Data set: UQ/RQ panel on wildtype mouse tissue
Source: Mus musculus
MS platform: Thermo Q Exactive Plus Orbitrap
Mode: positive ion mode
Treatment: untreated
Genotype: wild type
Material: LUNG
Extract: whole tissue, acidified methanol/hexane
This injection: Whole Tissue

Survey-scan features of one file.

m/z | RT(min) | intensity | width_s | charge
788.636 | 0.33 | 4.6e4 | 3 | 1
703.582 | 0.38 | 1.3e5 | 10 | -
688.934 | 0.38 | 1.2e5 | 2 | 3
711.116 | 0.38 | 1.1e5 | 2 | -
681.929 | 0.38 | 1.1e5 | 2 | -
703.943 | 0.38 | 9.3e4 | 2 | -
688.767 | 0.38 | 7.8e4 | 2 | 1
666.753 | 0.38 | 7.4e4 | 2 | -
725.790 | 0.38 | 7.0e4 | 2 | -
638.234 | 0.38 | 6.0e4 | 1 | -
725.947 | 0.38 | 5.3e4 | 2 | -
696.935 | 0.38 | 4.9e4 | 2 | -
644.909 | 0.38 | 1.5e5 | 2 | 2
666.921 | 0.38 | 1.4e5 | 2 | 3
696.271 | 0.38 | 1.2e5 | 2 | 3
637.403 | 0.38 | 1.1e5 | 2 | -
681.429 | 0.38 | 8.7e4 | 2 | 3
718.627 | 0.38 | 6.2e4 | 2 | -
733.129 | 0.38 | 6.2e4 | 2 | 3
744.454 | 0.38 | 5.1e4 | 2 | -
653.077 | 0.38 | 4.8e4 | 3 | 3
674.424 | 0.38 | 1.9e5 | 2 | -
735.063 | 0.38 | 1.7e5 | 2 | 1
689.101 | 0.38 | 1.7e5 | 2 | 1
652.245 | 0.38 | 1.5e5 | 2 | 3
743.868 | 0.38 | 1.3e5 | 2 | -
744.067 | 0.38 | 1.3e5 | 2 | -
770.476 | 0.38 | 1.1e5 | 2 | -
710.948 | 0.38 | 1.0e5 | 2 | 3
779.289 | 0.38 | 8.8e4 | 2 | -
696.109 | 0.38 | 6.9e4 | 2 | -
674.092 | 0.38 | 6.7e4 | 2 | -
703.441 | 0.38 | 5.6e4 | 2 | -
667.749 | 0.38 | 5.2e4 | 3 | 3
638.560 | 0.38 | 5.0e4 | 1 | -
667.088 | 0.38 | 1.9e5 | 2 | -
637.571 | 0.38 | 1.7e5 | 2 | 3
703.776 | 0.38 | 1.6e5 | 2 | -
717.436 | 0.38 | 1.5e5 | 6 | 1
735.262 | 0.38 | 1.5e5 | 2 | 1
